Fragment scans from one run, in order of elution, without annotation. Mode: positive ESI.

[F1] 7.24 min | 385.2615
102.0126 26, 118.9760 5, 160.9982 38, 162.9953 7, 273.1248 100, 274.1221 12, 275.1301 9

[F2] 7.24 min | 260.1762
119.0810 17, 120.0429 14, 130.0701 18, 131.0753 17, 132.0843 13, 133.0531 16, 146.0620 28, 147.0724 49, 158.0833 22, 159.0683 52, 162.0620 14, 172.0794 11, 173.0842 20, 174.0545 14, 175.0661 100, 185.0845 13, 187.0932 11, 190.0949 13, 258.1625 14

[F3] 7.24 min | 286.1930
146.0585 9, 147.0695 11, 158.0654 6, 159.0692 8, 160.0743 8, 162.0618 10, 172.0758 16, 174.0584 7, 175.0651 44, 184.0832 9, 185.0856 13, 186.0577 100, 187.0583 29, 188.0745 17, 198.0943 8, 199.0938 7, 200.0697 6, 202.0859 14, 212.1074 6, 240.1184 8, 270.1855 6, 284.3284 10

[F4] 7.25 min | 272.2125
120.0568 11, 158.0539 22, 159.0697 58, 160.0798 22, 161.0895 7, 162.0618 6, 168.0823 19, 169.0823 14, 172.0776 60, 173.0795 26, 184.0770 80, 184.2011 7, 185.0869 49, 186.0936 66, 197.7828 8, 270.1884 100

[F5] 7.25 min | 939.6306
94.0729 22, 172.1212 22, 203.1344 21, 219.1744 47, 226.1366 22, 272.2184 23, 273.2042 100, 274.1739 25, 275.1599 23, 381.3579 23, 390.9968 29, 415.1819 20, 425.3497 64, 436.3297 34, 471.1053 63, 475.4082 23, 481.4034 22, 495.3063 22, 527.4100 23, 537.4249 28, 579.3646 25, 937.5898 97

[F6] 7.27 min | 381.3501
118.9764 100, 185.1101 96, 256.2762 93, 378.3196 93

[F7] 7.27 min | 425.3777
161.1295 5, 174.1421 5, 365.2165 4, 366.4376 4, 383.2203 7, 386.2460 4, 391.2733 10, 393.2903 4, 407.2983 10, 423.3246 100

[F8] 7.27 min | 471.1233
116.0570 19, 128.1480 7, 172.1175 69, 173.1090 4, 286.0307 10, 302.1995 4, 368.3481 5, 430.3179 6, 469.3871 100

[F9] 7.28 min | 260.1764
94.0603 12, 144.0805 12, 146.0591 21, 147.0697 48, 158.0572 15, 159.0661 28, 162.0533 27, 174.0580 10, 175.0651 100, 176.0675 22, 186.0832 7, 188.0820 9, 189.0843 9, 196.1095 10, 203.1340 10, 214.1356 9, 224.0226 13, 245.1243 12, 258.1501 11

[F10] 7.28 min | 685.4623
107.9665 100, 173.0838 55, 177.0901 64, 260.1685 67, 277.2292 55, 286.1191 60, 289.1894 55, 404.2655 57, 449.2722 50, 462.4050 52, 463.7492 48, 491.3692 52, 528.3243 60, 609.4125 45, 617.4845 50, 640.9351 48, 668.4481 88, 672.0787 57, 683.3793 60

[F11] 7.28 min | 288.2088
117.0515 8, 146.0598 23, 147.0669 16, 148.0866 11, 159.0696 39, 160.0713 9, 162.0646 8, 166.0620 10, 172.0790 9, 174.0580 8, 175.0623 62, 176.0715 28, 184.0740 6, 186.0602 100, 187.0621 15, 188.0766 30, 198.0902 18, 199.0959 6, 217.1027 7, 230.1122 9, 270.1848 6, 286.1830 64

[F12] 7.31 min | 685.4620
151.1112 73, 173.0788 100, 251.0472 82, 252.9901 65, 262.9410 59, 288.1984 79, 350.1610 82, 456.9919 73, 573.9550 62, 588.4614 62, 644.3431 62, 682.0330 68, 683.2557 82

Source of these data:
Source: Pseudomonas aeruginosa
MS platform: microTOF LC
Genotype: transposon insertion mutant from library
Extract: ethyl acetate/methanol
Strain: PA14
Project: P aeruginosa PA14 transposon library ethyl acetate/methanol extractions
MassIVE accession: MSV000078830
